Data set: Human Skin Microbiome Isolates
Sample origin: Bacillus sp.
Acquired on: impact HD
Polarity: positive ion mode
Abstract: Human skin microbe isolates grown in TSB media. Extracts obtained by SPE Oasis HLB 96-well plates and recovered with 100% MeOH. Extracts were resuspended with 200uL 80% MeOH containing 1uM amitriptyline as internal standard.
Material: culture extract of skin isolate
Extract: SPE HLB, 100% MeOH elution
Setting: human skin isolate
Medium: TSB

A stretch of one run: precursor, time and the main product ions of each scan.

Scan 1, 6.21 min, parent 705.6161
115.0595 100%, 116.0439 19%, 133.0722 7%, 194.9846 8%, 291.2562 10%, 387.3315 13%, 397.3322 10%, 405.3416 54%, 406.3345 25%, 407.3299 6%, 423.3525 48%, 424.3511 14%, 441.3610 12%, 705.6155 48%

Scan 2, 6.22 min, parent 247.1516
66.0020 5%, 70.0318 6%, 98.0312 9%, 107.0315 14%, 120.0541 19%, 121.0580 6%, 124.0616 100%, 125.0630 8%, 148.0648 29%, 153.0478 7%, 154.0503 23%, 165.0938 7%, 189.0958 5%

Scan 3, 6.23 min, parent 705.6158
70.0316 12%, 115.0595 100%, 116.0431 15%, 159.0554 8%, 291.2572 15%, 387.3301 13%, 397.3401 9%, 405.3417 56%, 406.3303 26%, 423.3519 53%, 424.3545 15%, 441.3638 12%, 702.4840 10%, 705.6172 47%

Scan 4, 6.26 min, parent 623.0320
289.9311 8%, 331.9435 11%, 351.9524 8%, 393.9650 22%, 413.9709 15%, 415.9667 12%, 455.9825 19%, 457.9787 7%, 475.9911 21%, 477.9845 39%, 540.0040 100%, 541.0088 8%, 558.0148 32%, 623.0315 98%

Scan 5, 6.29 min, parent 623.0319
289.9318 7%, 331.9456 10%, 351.9506 7%, 393.9633 21%, 413.9700 15%, 415.9656 11%, 455.9832 19%, 457.9787 6%, 475.9894 22%, 477.9850 37%, 540.0039 95%, 541.0079 8%, 558.0149 31%, 623.0320 100%

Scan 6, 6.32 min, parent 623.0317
289.9312 6%, 331.9448 10%, 351.9508 9%, 393.9638 22%, 413.9709 12%, 415.9668 13%, 455.9824 19%, 457.9778 6%, 475.9901 21%, 477.9852 39%, 540.0048 100%, 541.0076 9%, 558.0156 32%, 623.0327 99%

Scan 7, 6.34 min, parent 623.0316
289.9318 7%, 331.9435 13%, 351.9514 8%, 393.9640 23%, 413.9716 16%, 415.9679 13%, 455.9828 18%, 457.9778 7%, 475.9900 20%, 477.9854 40%, 540.0038 94%, 541.0070 11%, 558.0142 33%, 623.0319 100%

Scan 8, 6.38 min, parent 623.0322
289.9317 6%, 331.9442 10%, 351.9504 7%, 393.9642 18%, 413.9716 12%, 415.9656 15%, 455.9825 16%, 457.9775 5%, 475.9898 19%, 477.9856 36%, 540.0035 96%, 541.0067 8%, 558.0162 30%, 623.0311 100%

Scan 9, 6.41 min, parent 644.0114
255.2155 22%, 256.2279 5%, 283.2509 100%, 284.2531 25%, 311.2834 18%, 312.2871 8%, 381.2856 6%, 640.5903 7%, 641.4078 23%, 641.5831 9%, 642.4061 5%, 644.0117 26%

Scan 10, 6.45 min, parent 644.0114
255.2182 20%, 256.2191 6%, 283.2514 100%, 284.2524 22%, 285.2532 5%, 311.2853 34%, 312.2883 9%, 640.5870 12%, 641.4237 7%, 641.5924 10%, 642.4113 10%, 644.0106 24%

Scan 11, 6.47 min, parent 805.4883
109.0727 1%, 203.0337 1%, 264.9961 1%, 283.0063 100%, 284.0097 7%, 285.0102 2%, 301.0172 1%, 401.2009 3%, 523.4700 16%, 524.4737 7%, 545.4498 2%, 546.4501 2%, 563.2567 2%, 805.4865 13%

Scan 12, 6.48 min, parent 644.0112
97.0724 6%, 170.9957 5%, 255.2174 41%, 283.2514 100%, 284.2551 28%, 311.2855 30%, 312.2896 9%, 640.5861 15%, 641.4102 7%, 641.5891 9%, 642.4218 7%, 644.0023 13%

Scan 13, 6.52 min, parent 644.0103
255.2178 33%, 283.2494 100%, 284.2543 24%, 311.2859 17%, 312.2835 5%, 523.4672 9%, 524.4684 4%, 640.5941 6%, 641.4049 9%, 641.5905 17%, 642.4161 5%, 644.0071 14%

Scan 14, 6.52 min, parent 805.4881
111.0911 2%, 203.0386 2%, 264.9940 2%, 283.0062 100%, 284.0091 8%, 285.0115 3%, 401.1966 2%, 523.4716 17%, 524.4721 9%, 525.4771 2%, 545.4543 2%, 563.2537 2%, 749.5884 2%, 805.4836 14%

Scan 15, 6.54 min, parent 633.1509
149.0226 2%, 194.9863 2%, 225.0380 1%, 226.0279 1%, 286.9941 1%, 299.0508 1%, 301.0505 2%, 311.2889 1%, 355.0624 4%, 356.0628 1%, 357.0616 3%, 358.0627 1%, 633.1496 100%

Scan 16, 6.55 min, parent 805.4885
123.0896 1%, 198.9603 2%, 264.9956 2%, 283.0066 100%, 284.0084 9%, 285.0081 1%, 523.4694 23%, 524.4745 9%, 525.4835 1%, 545.4571 3%, 546.4459 1%, 739.4557 2%, 750.5922 2%, 805.4862 18%

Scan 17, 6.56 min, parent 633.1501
194.9856 1%, 223.0473 2%, 224.0464 3%, 281.0358 1%, 284.9998 1%, 286.9958 2%, 299.0486 2%, 301.0480 1%, 355.0613 2%, 356.0614 3%, 357.0599 3%, 361.0182 1%, 373.0940 2%, 633.1491 100%

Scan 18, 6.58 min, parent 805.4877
95.0562 1%, 264.9926 2%, 283.0069 100%, 284.0097 7%, 285.0121 3%, 301.0160 2%, 401.2044 2%, 523.4709 20%, 524.4719 10%, 525.4767 2%, 545.4505 3%, 739.4449 2%, 750.5788 2%, 805.4866 13%

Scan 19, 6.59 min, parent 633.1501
223.0473 4%, 225.0305 1%, 284.9980 1%, 286.0006 2%, 286.9955 1%, 299.0511 2%, 301.0470 2%, 355.0660 2%, 356.0614 2%, 357.0630 6%, 358.0605 1%, 361.0142 1%, 373.0895 2%, 633.1503 100%

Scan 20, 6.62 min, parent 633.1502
73.0158 2%, 193.1021 2%, 225.0318 4%, 236.1080 2%, 285.9976 2%, 286.9976 2%, 299.0511 2%, 300.0534 2%, 301.0485 3%, 355.0599 4%, 357.0575 3%, 633.1478 100%

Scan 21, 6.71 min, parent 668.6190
109.0745 4%, 123.0916 5%, 283.2506 100%, 284.2540 18%, 285.2506 3%, 309.2671 5%, 311.2841 88%, 312.2876 24%, 313.2938 3%, 495.4389 56%, 496.4423 11%, 524.4694 3%, 666.6117 2%, 668.6199 24%

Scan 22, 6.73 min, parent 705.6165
115.0598 100%, 116.0443 16%, 194.9843 86%, 291.2569 12%, 387.3317 10%, 397.3345 10%, 405.3410 53%, 406.3326 29%, 423.3533 43%, 424.3531 16%, 441.3626 13%, 509.4532 17%, 703.4545 10%, 705.6147 47%

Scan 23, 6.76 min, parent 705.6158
115.0597 95%, 116.0448 9%, 194.9841 100%, 291.2566 13%, 387.3299 12%, 397.3347 12%, 405.3409 55%, 406.3349 28%, 423.3526 47%, 424.3530 14%, 441.3625 13%, 509.4540 17%, 703.4530 13%, 705.6154 47%

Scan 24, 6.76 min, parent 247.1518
98.0305 4%, 107.0332 9%, 120.0548 13%, 124.0610 100%, 125.0636 8%, 148.0637 27%, 154.0499 7%, 165.0918 10%, 172.0975 2%, 189.0945 3%

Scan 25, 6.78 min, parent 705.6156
115.0597 70%, 116.0448 9%, 194.9841 100%, 291.2578 10%, 387.3303 11%, 397.3375 10%, 405.3410 48%, 406.3329 27%, 423.3532 46%, 424.3551 14%, 441.3621 11%, 509.4536 19%, 703.4507 12%, 705.6156 46%

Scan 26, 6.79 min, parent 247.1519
83.0290 3%, 98.0317 3%, 103.0254 4%, 107.0318 9%, 120.0545 4%, 124.0618 100%, 125.0647 6%, 148.0632 28%, 149.0654 4%, 154.0529 4%, 165.0915 11%

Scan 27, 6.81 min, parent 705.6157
115.0597 77%, 116.0437 10%, 194.9843 100%, 291.2558 10%, 387.3299 10%, 405.3411 42%, 406.3318 26%, 407.3304 8%, 423.3532 38%, 424.3548 15%, 441.3658 11%, 509.4535 16%, 703.4542 12%, 705.6152 41%

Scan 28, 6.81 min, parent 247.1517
83.0286 4%, 98.0302 8%, 107.0333 8%, 120.0549 8%, 124.0612 100%, 125.0640 4%, 131.0259 2%, 148.0639 15%, 149.0661 3%, 153.0426 2%, 154.0517 12%, 165.0925 8%, 189.0953 2%, 245.1106 4%

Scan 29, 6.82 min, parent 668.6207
109.0733 4%, 111.0889 3%, 123.0901 4%, 283.2510 100%, 284.2541 29%, 309.2642 4%, 311.2838 95%, 312.2885 25%, 313.2925 4%, 495.4399 34%, 496.4373 12%, 497.4445 4%, 524.4720 4%, 668.6195 29%

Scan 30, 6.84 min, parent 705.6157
115.0597 58%, 116.0441 9%, 194.9841 100%, 387.3305 7%, 397.3356 7%, 405.3416 36%, 406.3329 18%, 423.3524 31%, 424.3539 10%, 441.3629 8%, 509.4531 17%, 510.4567 7%, 703.4534 14%, 705.6151 35%

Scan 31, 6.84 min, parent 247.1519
65.9989 3%, 83.0297 4%, 107.0329 4%, 120.0535 8%, 124.0608 100%, 125.0612 6%, 137.0456 2%, 148.0635 28%, 149.0662 3%, 154.0512 9%, 165.0917 11%, 189.0945 3%, 245.1159 2%

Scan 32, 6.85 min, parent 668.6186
95.0558 3%, 109.0736 3%, 137.1080 3%, 271.2104 3%, 283.2510 100%, 284.2538 27%, 285.2561 3%, 309.2701 4%, 311.2824 92%, 312.2880 24%, 359.0248 4%, 495.4365 36%, 496.4393 7%, 668.6181 29%

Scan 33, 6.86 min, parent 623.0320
289.9323 4%, 331.9444 8%, 351.9511 6%, 393.9638 16%, 413.9705 12%, 415.9665 9%, 455.9829 15%, 475.9894 16%, 477.9851 31%, 540.0038 87%, 541.0070 8%, 558.0154 25%, 623.0313 100%

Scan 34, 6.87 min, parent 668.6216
109.0740 6%, 167.0354 3%, 283.2502 100%, 284.2547 16%, 309.2684 5%, 311.2841 91%, 312.2868 18%, 313.2941 3%, 359.0223 9%, 495.4377 27%, 496.4435 8%, 524.4781 3%, 665.4307 4%, 668.6219 29%

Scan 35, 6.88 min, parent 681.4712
95.0559 6%, 115.0595 25%, 123.0916 5%, 137.1089 5%, 285.2309 5%, 299.2467 5%, 311.2837 4%, 379.3250 12%, 380.3168 6%, 397.3348 10%, 509.4535 100%, 510.4575 41%, 511.4633 8%, 679.5983 11%

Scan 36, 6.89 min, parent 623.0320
289.9313 6%, 331.9445 12%, 351.9518 8%, 393.9651 24%, 413.9713 13%, 415.9685 12%, 455.9832 17%, 457.9790 7%, 475.9903 21%, 477.9849 37%, 540.0043 98%, 541.0059 9%, 558.0146 32%, 623.0311 100%

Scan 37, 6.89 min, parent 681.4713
95.0552 5%, 109.0735 5%, 115.0598 22%, 123.0907 5%, 137.1075 4%, 285.2315 5%, 299.2455 6%, 311.2851 7%, 379.3246 7%, 397.3330 7%, 509.4534 100%, 510.4580 40%, 511.4591 5%, 679.6006 12%

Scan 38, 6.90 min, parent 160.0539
115.0276 10%, 117.0303 16%, 130.0396 100%, 131.0438 5%, 132.0544 12%, 142.0405 6%, 143.0480 28%, 160.0539 32%

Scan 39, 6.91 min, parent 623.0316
289.9316 7%, 331.9448 10%, 351.9517 9%, 393.9632 18%, 413.9707 12%, 415.9665 12%, 455.9824 19%, 457.9797 6%, 475.9900 21%, 477.9848 35%, 540.0039 100%, 541.0070 10%, 558.0151 29%, 623.0318 96%

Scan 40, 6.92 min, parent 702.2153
115.0597 35%, 194.9841 100%, 223.0473 9%, 284.9966 5%, 299.0513 8%, 355.0616 19%, 356.0610 5%, 359.0193 8%, 405.3408 21%, 406.3295 9%, 423.3515 16%, 441.3613 5%, 509.4532 20%, 510.4555 7%

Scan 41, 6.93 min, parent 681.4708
95.0553 5%, 109.0727 5%, 115.0607 17%, 123.0903 4%, 137.1070 5%, 211.1885 6%, 311.2842 7%, 379.3263 6%, 380.3221 5%, 397.3363 6%, 509.4528 100%, 510.4566 40%, 511.4590 6%, 679.5983 9%

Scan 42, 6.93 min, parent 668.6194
109.0733 6%, 167.0336 7%, 225.0244 6%, 283.2505 100%, 284.2533 22%, 299.0504 5%, 311.2838 90%, 312.2874 24%, 341.0100 5%, 359.0198 18%, 429.0823 6%, 495.4397 25%, 496.4413 5%, 668.6187 28%

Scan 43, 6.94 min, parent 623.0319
289.9322 6%, 331.9444 11%, 351.9519 9%, 393.9635 23%, 413.9710 15%, 415.9667 12%, 455.9832 20%, 457.9781 7%, 475.9898 22%, 477.9859 36%, 540.0038 100%, 541.0049 11%, 558.0150 32%, 623.0317 94%

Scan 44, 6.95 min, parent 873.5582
115.0602 1%, 137.0379 1%, 194.9841 7%, 509.4547 2%, 531.4365 1%, 645.5428 1%, 703.4555 4%, 704.4635 2%, 705.4698 1%, 705.6118 1%, 725.4243 1%, 727.5866 1%, 728.6011 1%, 873.5590 100%

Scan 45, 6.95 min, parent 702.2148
115.0598 30%, 116.0448 4%, 194.9842 100%, 195.9879 4%, 291.2570 4%, 355.0609 6%, 387.3301 4%, 405.3413 15%, 406.3271 9%, 423.3523 16%, 424.3538 4%, 509.4543 18%, 510.4576 6%, 531.4366 4%

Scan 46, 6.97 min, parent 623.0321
289.9318 8%, 331.9435 12%, 351.9517 11%, 393.9643 22%, 413.9717 13%, 415.9669 12%, 455.9826 19%, 457.9780 6%, 475.9897 22%, 477.9852 40%, 540.0043 95%, 541.0065 9%, 558.0148 35%, 623.0312 100%

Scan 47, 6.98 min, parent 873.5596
194.9846 6%, 509.4477 1%, 510.4631 1%, 531.4302 1%, 617.3105 1%, 659.3644 1%, 703.4564 4%, 704.4608 2%, 705.6111 1%, 706.6113 1%, 725.4374 1%, 726.4379 1%, 727.6088 1%, 873.5595 100%

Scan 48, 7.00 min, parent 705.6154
115.0597 40%, 116.0435 5%, 194.9845 100%, 291.2562 6%, 387.3309 5%, 405.3407 21%, 406.3341 9%, 423.3529 18%, 424.3558 7%, 441.3633 5%, 509.4544 15%, 510.4557 7%, 703.4529 11%, 705.6154 18%

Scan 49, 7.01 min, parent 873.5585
194.9834 14%, 198.9575 1%, 509.4503 4%, 510.4552 1%, 617.3175 2%, 631.3257 1%, 644.5402 1%, 645.5466 2%, 703.4552 5%, 704.4565 2%, 725.4315 2%, 726.4482 1%, 727.5928 2%, 873.5594 100%

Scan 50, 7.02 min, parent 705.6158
115.0596 35%, 116.0439 6%, 194.9842 100%, 387.3301 5%, 397.3348 5%, 405.3409 19%, 406.3347 9%, 423.3517 18%, 424.3561 6%, 441.3635 4%, 509.4543 16%, 510.4562 7%, 703.4520 12%, 705.6160 19%

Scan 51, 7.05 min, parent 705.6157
115.0597 38%, 116.0435 6%, 194.9842 100%, 195.9877 4%, 291.2572 4%, 405.3409 19%, 406.3348 10%, 423.3516 17%, 424.3552 5%, 441.3627 6%, 509.4539 20%, 510.4586 5%, 703.4548 10%, 705.6148 17%

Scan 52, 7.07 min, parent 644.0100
137.0341 4%, 251.1080 4%, 255.2169 34%, 256.2188 6%, 283.2506 100%, 284.2546 23%, 311.2835 26%, 312.2873 8%, 507.4373 21%, 523.4717 9%, 545.4572 6%, 640.5895 17%, 641.5940 14%, 644.0115 20%

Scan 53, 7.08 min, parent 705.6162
115.0598 34%, 145.0253 6%, 194.9845 100%, 291.2566 6%, 369.2556 12%, 387.2660 5%, 405.3406 20%, 406.3327 9%, 423.3521 19%, 424.3547 6%, 509.4559 15%, 510.4564 6%, 703.4527 12%, 705.6149 17%

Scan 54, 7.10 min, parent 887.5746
725.4326 1%, 887.5747 100%

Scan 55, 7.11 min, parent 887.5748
725.4391 1%, 887.5760 100%

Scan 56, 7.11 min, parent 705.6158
115.0600 42%, 123.0910 9%, 145.0261 22%, 194.9841 100%, 225.2050 9%, 369.2557 37%, 370.2596 9%, 387.2667 12%, 405.3409 20%, 406.3326 10%, 423.3524 23%, 509.4545 18%, 703.4525 13%, 705.6146 21%

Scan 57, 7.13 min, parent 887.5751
645.3498 1%, 725.4392 1%, 887.5745 100%

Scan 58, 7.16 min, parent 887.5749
194.9847 1%, 725.4358 1%, 887.5753 100%

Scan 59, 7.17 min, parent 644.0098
255.2182 32%, 256.2209 9%, 283.2508 100%, 284.2548 28%, 299.0545 5%, 311.2859 32%, 312.2881 8%, 507.4352 13%, 523.4668 10%, 524.4861 5%, 545.4523 7%, 640.5884 22%, 641.5895 15%, 644.0132 9%

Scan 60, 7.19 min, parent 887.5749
631.3317 1%, 887.5740 100%
